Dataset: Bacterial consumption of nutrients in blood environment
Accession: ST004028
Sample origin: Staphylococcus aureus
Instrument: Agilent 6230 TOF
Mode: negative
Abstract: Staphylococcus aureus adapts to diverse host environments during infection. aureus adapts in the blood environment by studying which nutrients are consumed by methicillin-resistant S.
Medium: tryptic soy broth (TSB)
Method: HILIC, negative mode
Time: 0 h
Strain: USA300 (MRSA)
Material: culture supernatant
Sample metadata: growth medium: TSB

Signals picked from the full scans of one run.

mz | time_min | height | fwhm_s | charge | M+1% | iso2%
452.047 | 2.69 | 5.0e5 | 12 | 1 | 13 | -
307.007 | 2.69 | 7.9e4 | 12 | 1 | 11 | -
400.075 | 2.69 | 7.3e4 | 16 | - | - | -
209.029 | 2.69 | 6.6e4 | 38 | - | - | -
483.112 | 2.71 | 1.8e5 | 21 | 1 | 20 | 13
196.893 | 2.71 | 1.4e5 | 16 | - | - | -
112.936 | 2.76 | 4.0e5 | 37 | - | - | -
132.933 | 2.76 | 2.9e5 | 49 | - | - | -
693.249 | 2.76 | 1.6e5 | 16 | 1 | 33 | 9
425.108 | 2.76 | 9.8e4 | 14 | 1 | 19 | -
145.922 | 2.76 | 6.7e4 | 82 | - | - | -
134.939 | 2.78 | 8.7e4 | 23 | - | - | -
142.974 | 2.79 | 5.3e5 | 47 | - | - | -
134.864 | 2.83 | 1.3e5 | 15 | - | - | -
237.983 | 2.84 | 6.9e5 | 110 | 1 | 10 | 10
191.018 | 2.84 | 4.9e5 | 49 | 1 | 7 | 2
135.970 | 2.84 | 4.0e5 | 50 | 1 | 4 | -
292.069 | 2.84 | 1.5e5 | 12 | - | - | -
256.092 | 2.84 | 1.3e5 | 21 | 1 | 15 | -
132.867 | 2.84 | 1.1e5 | 38 | - | - | -
210.961 | 2.84 | 9.0e4 | 45 | - | - | -
144.922 | 2.94 | 4.9e5 | 83 | - | - | -
667.233 | 2.98 | 6.8e4 | 17 | 1 | 33 | 13
217.043 | 2.99 | 2.1e5 | 12 | 1 | 9 | 29
569.256 | 3.03 | 7.4e4 | 18 | 1 | 34 | -
442.016 | 3.04 | 1.3e5 | 17 | 1 | 15 | -
344.040 | 3.09 | 1.3e5 | 21 | 1 | 16 | -
80.974 | 3.14 | 2.8e6 | 44 | 1 | 1 | 33
61.988 | 3.19 | 4.2e5 | 51 | - | - | -
411.106 | 3.19 | 6.7e4 | 13 | 1 | 20 | -
135.893 | 3.19 | 6.4e4 | 39 | - | - | -
136.890 | 3.21 | 1.9e5 | 39 | 1 | 12 | -
363.106 | 3.24 | 1.6e5 | 17 | 1 | 19 | 40
134.893 | 3.26 | 5.4e5 | 39 | - | - | -
217.030 | 3.26 | 1.8e5 | 15 | 1 | 9 | -
242.050 | 3.26 | 6.2e4 | 18 | 1 | 16 | -
250.058 | 3.29 | 6.3e4 | 12 | 1 | 17 | 27
349.092 | 3.29 | 5.9e4 | 21 | - | - | -
265.131 | 3.31 | 1.5e5 | 20 | - | - | -
601.214 | 3.31 | 6.3e4 | 21 | 1 | 34 | -
982.990 | 3.38 | 7.6e4 | 137 | - | - | -
537.061 | 3.38 | 5.8e4 | 22 | - | - | -
439.085 | 3.46 | 4.1e5 | 21 | 1 | 15 | 5
781.200 | 3.49 | 1.3e5 | 15 | 1 | 27 | 10
580.100 | 3.49 | 6.0e4 | 19 | 1 | 26 | -
387.113 | 3.54 | 5.2e5 | 19 | 1 | 16 | -
683.224 | 3.54 | 2.0e5 | 13 | 1 | 29 | 17
478.086 | 3.54 | 8.8e4 | 19 | 1 | 19 | -
634.256 | 3.54 | 5.8e4 | 18 | 1 | 39 | -
377.085 | 3.56 | 2.7e6 | 24 | 1 | 15 | -
719.201 | 3.56 | 5.2e5 | 16 | 1 | 27 | 40
751.211 | 3.56 | 6.3e4 | 13 | - | - | -
455.100 | 3.59 | 2.2e5 | 21 | 1 | 17 | 6
379.084 | 3.61 | 9.6e5 | 25 | 1 | 15 | -
445.072 | 3.61 | 5.8e4 | 23 | 1 | 18 | 35
404.104 | 3.66 | 2.7e5 | 24 | 1 | 15 | -
328.116 | 3.71 | 1.1e5 | 11 | - | - | -
381.095 | 3.74 | 6.1e4 | 27 | - | - | -
399.153 | 3.76 | 6.6e4 | 10 | - | - | -
523.251 | 3.86 | 1.0e6 | 20 | 1 | 28 | -
332.058 | 3.89 | 1.1e5 | 12 | - | - | -
417.111 | 3.91 | 6.5e4 | 10 | - | - | -
545.281 | 3.94 | 2.0e5 | 11 | 1 | 31 | 8
480.151 | 3.98 | 5.8e4 | 30 | 1 | 29 | -
539.138 | 4.01 | 5.9e4 | 15 | 1 | 25 | 39
385.137 | 4.03 | 1.4e5 | 10 | - | - | -
349.160 | 4.03 | 8.1e4 | 11 | - | - | -
387.132 | 4.03 | 6.3e4 | 9 | - | - | -
225.060 | 4.09 | 6.4e4 | 22 | 1 | 15 | -
215.031 | 4.11 | 1.2e6 | 30 | 1 | 8 | 35
277.069 | 4.11 | 3.6e5 | 11 | 1 | 13 | 35
242.050 | 4.11 | 1.6e5 | 31 | - | - | -
304.089 | 4.11 | 9.4e4 | 12 | - | - | -
364.197 | 4.16 | 1.6e5 | 38 | 1 | 20 | -
265.131 | 4.18 | 6.1e5 | 36 | 1 | 14 | 35
525.248 | 4.18 | 5.6e5 | 38 | 1 | 30 | 37
461.216 | 4.18 | 2.4e5 | 20 | 1 | 26 | 38
229.154 | 4.18 | 2.0e5 | 40 | - | - | -
425.240 | 4.18 | 1.1e5 | 19 | 1 | 27 | -
197.998 | 4.18 | 1.1e5 | 12 | - | - | -
329.090 | 4.18 | 7.0e4 | 9 | - | - | -
292.148 | 4.18 | 5.8e4 | 43 | - | - | -
339.096 | 4.19 | 2.5e5 | 11 | 1 | 19 | 37
350.182 | 4.19 | 1.9e5 | 45 | - | - | -
372.210 | 4.19 | 7.3e4 | 51 | 1 | 25 | -
162.021 | 4.19 | 6.8e4 | 11 | 1 | 10 | -
293.048 | 4.21 | 1.7e5 | 51 | - | - | -
410.184 | 4.21 | 8.7e4 | 35 | 1 | 30 | -
489.270 | 4.21 | 6.0e4 | 35 | 1 | 29 | -
295.105 | 4.23 | 1.5e5 | 55 | 1 | 15 | -
435.235 | 4.23 | 6.2e4 | 58 | 1 | 25 | -
343.147 | 4.24 | 1.2e5 | 31 | - | - | -
323.105 | 4.28 | 1.0e5 | 11 | - | - | -
377.084 | 4.33 | 3.1e6 | 16 | 1 | 14 | 35
439.084 | 4.33 | 6.1e4 | 16 | 1 | 19 | -
603.262 | 4.33 | 5.8e4 | 31 | - | - | -
404.104 | 4.34 | 5.5e5 | 15 | 1 | 15 | 5
579.207 | 4.34 | 6.2e4 | 17 | 1 | 30 | -
719.201 | 4.36 | 4.7e5 | 10 | 1 | 28 | 41
455.101 | 4.38 | 5.6e5 | 14 | 1 | 17 | 5
387.114 | 4.38 | 5.1e5 | 13 | 1 | 16 | -
445.072 | 4.38 | 6.1e4 | 14 | 1 | 16 | -
601.245 | 4.43 | 1.8e5 | 16 | 1 | 29 | -
487.303 | 4.44 | 6.2e4 | 10 | - | - | -
253.111 | 4.44 | 5.9e4 | 44 | - | - | -
553.234 | 4.48 | 1.1e5 | 32 | 1 | 34 | 11
215.138 | 4.48 | 8.6e4 | 29 | - | - | -
251.115 | 4.49 | 1.7e5 | 35 | 1 | 13 | -
271.084 | 4.49 | 6.7e4 | 32 | - | - | -
356.135 | 4.51 | 1.3e5 | 42 | - | - | -
453.194 | 4.51 | 8.9e4 | 41 | - | - | -
391.100 | 4.53 | 1.1e6 | 11 | 1 | 15 | 35
469.116 | 4.53 | 2.5e5 | 10 | 1 | 18 | 5
418.119 | 4.53 | 1.3e5 | 11 | 1 | 17 | 22
401.132 | 4.54 | 1.4e5 | 13 | - | - | -
615.261 | 4.54 | 6.3e4 | 12 | 1 | 33 | 16
380.082 | 4.63 | 1.7e6 | 10 | 1 | 16 | 3
302.065 | 4.64 | 4.7e6 | 10 | 1 | 13 | 32
329.085 | 4.64 | 6.3e5 | 11 | 1 | 15 | 3
312.093 | 4.64 | 2.8e5 | 9 | 1 | 17 | 3
402.123 | 4.64 | 8.5e4 | 4 | 1 | 23 | -
553.249 | 4.64 | 7.1e4 | 6 | 1 | 32 | -
468.220 | 4.64 | 6.7e4 | 10 | - | - | -
92.006 | 4.69 | 1.2e5 | 81 | - | - | -
681.176 | 4.73 | 7.5e4 | 12 | 1 | 31 | 9
91.003 | 4.74 | 4.7e6 | 83 | - | - | -
364.169 | 4.74 | 8.8e4 | 14 | - | - | -
362.100 | 4.76 | 2.4e5 | 14 | 1 | 19 | 35
239.096 | 4.76 | 1.2e5 | 9 | 1 | 14 | -
373.121 | 4.78 | 1.5e5 | 32 | - | - | -
337.170 | 4.78 | 6.7e4 | 24 | - | - | -
378.194 | 4.79 | 7.7e4 | 17 | - | - | -
553.236 | 4.83 | 7.0e4 | 11 | 1 | 34 | -
326.126 | 4.84 | 1.4e5 | 23 | - | - | -
313.129 | 4.84 | 1.0e5 | 4 | - | - | -
259.128 | 4.86 | 3.9e6 | 24 | 1 | 14 | -
425.272 | 4.86 | 5.1e5 | 7 | 1 | 25 | -
340.222 | 4.86 | 2.0e5 | 7 | 1 | 22 | -
300.190 | 4.86 | 1.5e5 | 7 | 1 | 20 | -
485.260 | 4.86 | 1.1e5 | 9 | 1 | 33 | -
414.181 | 4.86 | 9.2e4 | 40 | - | - | -
712.456 | 4.86 | 7.2e4 | 14 | 1 | 41 | -
457.262 | 4.86 | 5.9e4 | 11 | - | - | -
322.153 | 4.88 | 3.1e6 | 11 | 1 | 17 | 33
286.176 | 4.88 | 1.0e6 | 7 | 1 | 17 | 2
201.123 | 4.88 | 5.1e5 | 8 | 1 | 13 | -
400.168 | 4.88 | 4.7e5 | 17 | 1 | 21 | -
237.099 | 4.88 | 4.4e5 | 25 | 1 | 13 | 31
336.168 | 4.88 | 4.3e5 | 31 | - | - | -
376.198 | 4.88 | 3.0e5 | 14 | 1 | 21 | -
422.178 | 4.88 | 2.8e5 | 6 | - | - | -
378.209 | 4.88 | 2.6e5 | 6 | - | - | -
349.171 | 4.88 | 2.0e5 | 19 | - | - | -
461.244 | 4.88 | 1.9e5 | 13 | 1 | 26 | 44
279.145 | 4.88 | 1.9e5 | 5 | - | - | -
448.228 | 4.88 | 1.7e5 | 6 | - | - | -
243.169 | 4.88 | 1.7e5 | 6 | 1 | 15 | -
315.116 | 4.88 | 1.5e5 | 25 | - | - | -
445.222 | 4.88 | 1.5e5 | 8 | 1 | 25 | 33
338.165 | 4.88 | 1.5e5 | 31 | 1 | 18 | -
573.359 | 4.88 | 1.5e5 | 16 | 1 | 39 | -
164.070 | 4.88 | 1.5e5 | 5 | 1 | 10 | -
380.199 | 4.88 | 1.5e5 | 5 | - | - | -
409.241 | 4.88 | 1.2e5 | 13 | 1 | 27 | -
354.136 | 4.88 | 1.1e5 | 7 | - | - | -
488.300 | 4.88 | 1.1e5 | 15 | - | - | -
394.165 | 4.88 | 1.0e5 | 24 | 1 | 25 | -
337.165 | 4.88 | 9.9e4 | 6 | - | - | -
269.108 | 4.88 | 9.8e4 | 21 | - | - | -
357.159 | 4.88 | 9.0e4 | 6 | - | - | -
454.214 | 4.88 | 8.8e4 | 20 | - | - | -
627.405 | 4.88 | 7.2e4 | 15 | 1 | 35 | -
200.047 | 4.88 | 7.0e4 | 6 | - | - | -
328.183 | 4.88 | 7.0e4 | 5 | - | - | -
263.995 | 4.88 | 6.9e4 | 6 | 1 | 20 | -
342.237 | 4.88 | 6.8e4 | 6 | - | - | -
423.190 | 4.88 | 6.5e4 | 7 | - | - | -
539.265 | 4.89 | 1.5e5 | 10 | 1 | 31 | 27
345.125 | 4.89 | 8.1e4 | 23 | - | - | -
268.103 | 4.89 | 7.3e4 | 6 | - | - | -
546.308 | 4.94 | 1.1e5 | 21 | 1 | 29 | 59
471.279 | 4.94 | 9.5e4 | 5 | - | - | -
406.194 | 4.94 | 7.6e4 | 5 | - | - | -
552.283 | 4.94 | 6.6e4 | 15 | - | - | -
579.321 | 4.94 | 6.1e4 | 14 | - | - | -
545.282 | 4.96 | 1.5e5 | 4 | - | - | -
429.237 | 4.96 | 1.4e5 | 7 | - | - | -
261.130 | 4.96 | 1.4e5 | 14 | - | - | -
297.103 | 4.96 | 1.1e5 | 10 | 1 | 16 | -
385.172 | 4.96 | 7.4e4 | 5 | - | - | -
396.166 | 4.96 | 7.0e4 | 8 | 1 | 31 | -
229.154 | 4.98 | 1.1e6 | 5 | 1 | 14 | -
265.130 | 4.98 | 1.1e6 | 5 | - | - | -
343.146 | 4.98 | 3.4e5 | 6 | - | - | -
459.316 | 4.98 | 3.0e5 | 5 | - | - | -
344.183 | 4.98 | 2.5e5 | 21 | - | - | -
364.194 | 4.98 | 2.5e5 | 4 | - | - | -
516.338 | 4.98 | 2.2e5 | 5 | 1 | 31 | -
489.266 | 4.98 | 2.2e5 | 5 | 1 | 30 | -
431.283 | 4.98 | 1.4e5 | 5 | 1 | 20 | -
136.862 | 4.98 | 8.4e4 | 5 | - | - | -
328.217 | 4.98 | 6.7e4 | 4 | - | - | -
603.264 | 4.98 | 5.8e4 | 6 | - | - | -
776.454 | 4.98 | 5.8e4 | 6 | 1 | 44 | -
525.247 | 4.99 | 5.0e5 | 5 | 1 | 29 | 38
134.865 | 4.99 | 2.4e5 | 8 | - | - | -
132.866 | 4.99 | 2.3e5 | 5 | - | - | -
417.268 | 4.99 | 1.0e5 | 6 | 1 | 22 | -
449.240 | 4.99 | 7.1e4 | 14 | - | - | -
370.151 | 4.99 | 6.6e4 | 8 | - | - | -
328.044 | 5.01 | 2.4e5 | 6 | - | - | -
352.165 | 5.01 | 1.6e5 | 17 | 1 | 20 | -
263.115 | 5.01 | 1.3e5 | 6 | - | - | -
372.211 | 5.01 | 1.3e5 | 8 | - | - | -
277.087 | 5.01 | 1.3e5 | 19 | 1 | 15 | -
532.299 | 5.01 | 1.2e5 | 18 | 1 | 29 | -
380.185 | 5.01 | 1.0e5 | 7 | - | - | -
615.231 | 5.01 | 8.4e4 | 6 | 1 | 32 | -
354.146 | 5.01 | 7.5e4 | 10 | - | - | -
287.079 | 5.01 | 6.4e4 | 19 | - | - | -
574.167 | 5.03 | 8.6e4 | 7 | 1 | 27 | -
474.287 | 5.03 | 6.7e4 | 19 | - | - | -
588.183 | 5.03 | 6.7e4 | 6 | 1 | 32 | -
281.090 | 5.04 | 4.5e5 | 9 | 1 | 15 | 45
328.115 | 5.04 | 3.4e5 | 13 | - | - | -
223.084 | 5.04 | 3.2e5 | 8 | 1 | 11 | 38
358.195 | 5.04 | 3.1e5 | 20 | 1 | 21 | -
187.107 | 5.04 | 3.0e5 | 10 | 1 | 13 | -
633.325 | 5.04 | 2.7e5 | 17 | 1 | 37 | 11
362.182 | 5.04 | 2.5e5 | 8 | 1 | 26 | 49
326.206 | 5.04 | 1.8e5 | 10 | 1 | 20 | -
219.079 | 5.04 | 1.6e5 | 8 | 1 | 14 | -
330.114 | 5.04 | 1.2e5 | 11 | - | - | -
359.106 | 5.04 | 1.2e5 | 21 | - | - | -
301.101 | 5.04 | 1.2e5 | 17 | - | - | -
420.130 | 5.04 | 7.9e4 | 7 | - | - | -
257.060 | 5.04 | 7.1e4 | 4 | - | - | -
245.113 | 5.06 | 1.8e6 | 20 | 1 | 12 | 4
366.178 | 5.06 | 5.2e5 | 9 | 1 | 19 | 36
231.131 | 5.06 | 4.1e5 | 14 | - | - | -
553.232 | 5.06 | 2.2e5 | 7 | 1 | 34 | -
253.095 | 5.06 | 2.0e5 | 9 | 1 | 12 | -
388.171 | 5.06 | 1.9e5 | 10 | - | - | -
293.115 | 5.06 | 1.8e5 | 7 | - | - | -
292.141 | 5.06 | 1.7e5 | 14 | - | - | -
295.105 | 5.06 | 1.6e5 | 7 | 1 | 15 | -
279.098 | 5.06 | 1.4e5 | 5 | - | - | -
378.172 | 5.06 | 1.1e5 | 5 | - | - | -
251.107 | 5.06 | 9.2e4 | 10 | - | - | -
749.353 | 5.06 | 8.5e4 | 6 | 1 | 44 | 14
311.038 | 5.06 | 8.1e4 | 5 | - | - | -
406.135 | 5.06 | 7.7e4 | 13 | - | - | -
506.263 | 5.06 | 6.6e4 | 10 | - | - | -
519.165 | 5.06 | 6.5e4 | 5 | - | - | -
440.200 | 5.06 | 6.3e4 | 8 | - | - | -
384.146 | 5.06 | 5.9e4 | 7 | - | - | -
491.240 | 5.06 | 5.8e4 | 7 | 1 | 44 | -
473.208 | 5.08 | 3.1e5 | 18 | 1 | 25 | 24
374.156 | 5.08 | 1.8e5 | 13 | 1 | 22 | -
331.113 | 5.08 | 6.9e4 | 12 | - | - | -
393.190 | 5.08 | 6.6e4 | 19 | - | - | -
590.328 | 5.08 | 6.1e4 | 9 | 1 | 41 | -
132.029 | 5.09 | 6.9e5 | 11 | 1 | 5 | -
146.045 | 5.09 | 5.7e5 | 8 | 1 | 6 | 9
316.155 | 5.09 | 1.6e5 | 5 | 1 | 16 | -
517.215 | 5.09 | 1.5e5 | 6 | - | - | -
459.230 | 5.09 | 1.4e5 | 9 | 1 | 28 | -
518.317 | 5.09 | 9.4e4 | 14 | - | - | -
463.242 | 5.09 | 9.3e4 | 10 | - | - | -
545.282 | 5.09 | 7.4e4 | 5 | - | - | -
433.231 | 5.09 | 7.4e4 | 5 | 1 | 24 | -
477.251 | 5.09 | 7.2e4 | 9 | - | - | -
602.283 | 5.11 | 1.6e5 | 6 | - | - | -
275.087 | 5.11 | 1.3e5 | 5 | 1 | 12 | -
346.158 | 5.11 | 1.2e5 | 5 | - | - | -
261.072 | 5.11 | 1.0e5 | 5 | 1 | 12 | -
463.152 | 5.11 | 7.1e4 | 4 | - | - | -
603.298 | 5.11 | 5.9e4 | 7 | - | - | -
556.312 | 5.11 | 5.9e4 | 11 | 1 | 42 | -
618.266 | 5.11 | 5.9e4 | 4 | - | - | -
449.257 | 5.13 | 9.6e4 | 5 | - | - | -
548.323 | 5.13 | 7.4e4 | 5 | - | - | -
435.242 | 5.14 | 1.2e5 | 5 | - | - | -
504.301 | 5.14 | 1.1e5 | 7 | - | - | -
405.232 | 5.16 | 8.4e4 | 8 | - | - | -
217.117 | 5.18 | 6.2e5 | 8 | 1 | 11 | -
383.229 | 5.18 | 5.2e5 | 5 | 1 | 22 | -
560.275 | 5.18 | 4.4e5 | 7 | 1 | 30 | -
318.165 | 5.18 | 1.5e5 | 8 | 1 | 19 | -
173.092 | 5.19 | 2.0e5 | 3 | - | - | -
203.102 | 5.19 | 1.8e5 | 5 | 1 | 11 | -
134.046 | 5.19 | 1.4e5 | 4 | - | - | -
244.128 | 5.19 | 1.2e5 | 4 | - | - | -
180.051 | 5.19 | 9.8e4 | 3 | - | - | -
258.144 | 5.19 | 8.3e4 | 6 | - | - | -
288.155 | 5.19 | 7.4e4 | 5 | - | - | -
213.123 | 5.19 | 7.2e4 | 4 | - | - | -
724.871 | 5.26 | 1.1e5 | 44 | 1 | 15 | -
792.858 | 5.26 | 1.0e5 | 43 | 1 | 15 | -
860.846 | 5.26 | 7.2e4 | 41 | 1 | 20 | -
928.833 | 5.26 | 6.3e4 | 39 | 1 | 17 | -
248.959 | 5.31 | 1.1e6 | 9 | 1 | 5 | 2
180.972 | 5.31 | 9.3e5 | 9 | 1 | 3 | 1
316.947 | 5.31 | 7.9e5 | 7 | 1 | 6 | 2
384.934 | 5.31 | 5.5e5 | 7 | 1 | 7 | 2
452.921 | 5.31 | 3.3e5 | 9 | 1 | 8 | 4
520.909 | 5.31 | 2.6e5 | 43 | 1 | 9 | 4
588.896 | 5.31 | 1.9e5 | 42 | 1 | 12 | 5
656.884 | 5.31 | 1.4e5 | 46 | 1 | 13 | 5
184.058 | 5.31 | 1.1e5 | 6 | 1 | 8 | -
252.045 | 5.31 | 7.1e4 | 6 | - | - | -
549.166 | 5.47 | 9.3e4 | 11 | 1 | 23 | 7
189.087 | 5.97 | 7.3e4 | 12 | 1 | 11 | -
322.012 | 6.09 | 1.0e5 | 19 | - | - | -
229.079 | 6.12 | 7.2e4 | 16 | - | - | -
186.037 | 6.14 | 7.8e5 | 18 | 1 | 7 | 1
389.999 | 6.14 | 6.6e4 | 19 | 1 | 11 | -
118.050 | 6.16 | 8.1e5 | 17 | - | - | -
254.024 | 6.17 | 3.1e5 | 19 | 1 | 8 | 2
259.090 | 6.17 | 2.7e5 | 14 | - | - | -
260.121 | 6.19 | 7.6e4 | 20 | - | - | -
225.060 | 6.26 | 6.6e4 | 74 | - | - | -
112.039 | 6.27 | 7.1e4 | 75 | - | - | -
240.008 | 6.44 | 1.5e5 | 19 | - | - | -
172.021 | 6.46 | 3.6e5 | 21 | 1 | 6 | -
104.034 | 6.46 | 2.8e5 | 20 | - | - | -
231.058 | 6.46 | 1.0e5 | 14 | 1 | 9 | -
135.970 | 6.51 | 1.1e5 | 77 | - | - | -
723.501 | 6.66 | 4.1e5 | 16 | 1 | 44 | 12
713.472 | 6.66 | 3.8e5 | 16 | 1 | 41 | 40
791.488 | 6.69 | 2.5e5 | 16 | 1 | 43 | 13
132.922 | 6.84 | 7.5e4 | 61 | - | - | -
144.922 | 6.94 | 1.5e5 | 53 | 1 | 13 | 5
175.071 | 6.99 | 1.5e5 | 13 | 1 | 9 | 8
387.148 | 7.06 | 4.2e5 | 6 | 1 | 17 | 3
309.132 | 7.06 | 1.0e5 | 7 | 1 | 13 | 36
319.161 | 7.07 | 7.9e5 | 7 | 1 | 15 | 2
273.155 | 7.07 | 9.9e4 | 7 | 1 | 14 | 3
131.045 | 7.34 | 1.5e5 | 16 | 1 | 7 | -
711.219 | 7.52 | 1.1e5 | 9 | 1 | 27 | 8
795.180 | 7.52 | 7.3e4 | 11 | 1 | 30 | 19
196.945 | 7.74 | 9.3e4 | 118 | 1 | 5 | -
128.958 | 7.94 | 3.3e5 | 106 | - | - | -
967.003 | 7.97 | 1.1e5 | 211 | - | - | -
966.000 | 8.07 | 4.9e5 | 208 | - | - | -
216.933 | 8.32 | 6.3e4 | 65 | 1 | 10 | 77
264.933 | 8.59 | 8.0e4 | 100 | 1 | 8 | 10
174.087 | 8.69 | 7.2e4 | 13 | 1 | 9 | -
366.138 | 8.74 | 7.2e4 | 33 | - | - | -
949.669 | 8.76 | 1.1e5 | 14 | 1 | 62 | 20
1017.656 | 8.76 | 7.0e4 | 14 | 1 | 58 | 22
298.150 | 8.77 | 1.3e5 | 31 | - | - | -
939.640 | 8.77 | 1.1e5 | 13 | 1 | 59 | 51
112.039 | 8.77 | 6.5e4 | 105 | - | - | -
119.035 | 8.94 | 1.7e5 | 107 | 1 | 8 | -
279.108 | 8.97 | 1.3e5 | 37 | 1 | 19 | -
242.112 | 8.99 | 9.1e4 | 22 | 1 | 15 | -
180.971 | 9.02 | 1.4e5 | 60 | - | - | -
214.047 | 9.06 | 1.6e5 | 11 | - | - | -
403.182 | 9.14 | 1.4e5 | 15 | 1 | 23 | -
162.075 | 9.19 | 8.2e4 | 14 | 1 | 8 | -
164.037 | 9.22 | 1.0e5 | 10 | 1 | 9 | 5
543.277 | 9.26 | 2.8e5 | 11 | 1 | 28 | 7
506.235 | 9.29 | 1.5e5 | 9 | 1 | 30 | 6
542.212 | 9.31 | 7.3e4 | 10 | - | - | -
317.145 | 9.37 | 7.1e5 | 9 | 1 | 15 | 3
353.122 | 9.39 | 1.2e5 | 10 | 1 | 17 | 36
295.076 | 9.47 | 6.4e4 | 7 | - | - | -
265.093 | 9.49 | 6.6e5 | 9 | 1 | 14 | 2
303.129 | 9.49 | 1.1e5 | 9 | 1 | 15 | -
586.283 | 9.50 | 2.9e5 | 10 | 1 | 29 | 8
301.069 | 9.50 | 2.1e5 | 8 | 1 | 15 | 32
339.106 | 9.50 | 2.0e5 | 8 | 1 | 15 | 35
379.086 | 9.50 | 1.7e5 | 7 | 1 | 17 | -
613.265 | 9.50 | 1.4e5 | 9 | 1 | 33 | 12
541.228 | 9.50 | 5.8e4 | 7 | 1 | 27 | 12
503.192 | 9.52 | 9.6e4 | 7 | 1 | 26 | 11
292.105 | 9.59 | 1.4e5 | 10 | - | - | -
256.129 | 9.59 | 1.2e5 | 10 | 1 | 15 | -
559.235 | 9.60 | 1.1e5 | 12 | 1 | 27 | 9
319.124 | 9.62 | 2.2e5 | 11 | 1 | 14 | -
355.101 | 9.62 | 2.0e5 | 11 | 1 | 15 | 34
557.223 | 9.62 | 9.7e4 | 11 | 1 | 26 | -
321.080 | 9.70 | 1.5e5 | 21 | - | - | -
549.215 | 9.70 | 1.4e5 | 9 | 1 | 27 | 6
237.983 | 9.70 | 1.1e5 | 120 | - | - | -
243.064 | 9.70 | 9.0e4 | 18 | 1 | 16 | 35
237.090 | 9.75 | 5.6e5 | 112 | 1 | 11 | -
269.080 | 9.77 | 9.1e5 | 27 | 1 | 16 | 34
1077.593 | 9.80 | 9.8e4 | 15 | 1 | 60 | 22
471.202 | 9.82 | 3.7e5 | 28 | 1 | 25 | 9
296.098 | 9.82 | 1.3e5 | 32 | - | - | -
233.100 | 9.82 | 8.2e4 | 26 | 1 | 14 | -
348.099 | 9.85 | 3.0e5 | 33 | - | - | -
279.108 | 9.87 | 2.3e5 | 20 | 1 | 15 | 2
347.097 | 9.92 | 1.8e6 | 33 | - | - | -
351.091 | 10.00 | 9.5e4 | 13 | 1 | 18 | -
414.198 | 10.02 | 1.8e5 | 9 | 1 | 24 | 4
180.972 | 10.07 | 9.1e4 | 64 | - | - | -
134.864 | 10.12 | 1.3e5 | 85 | - | - | -
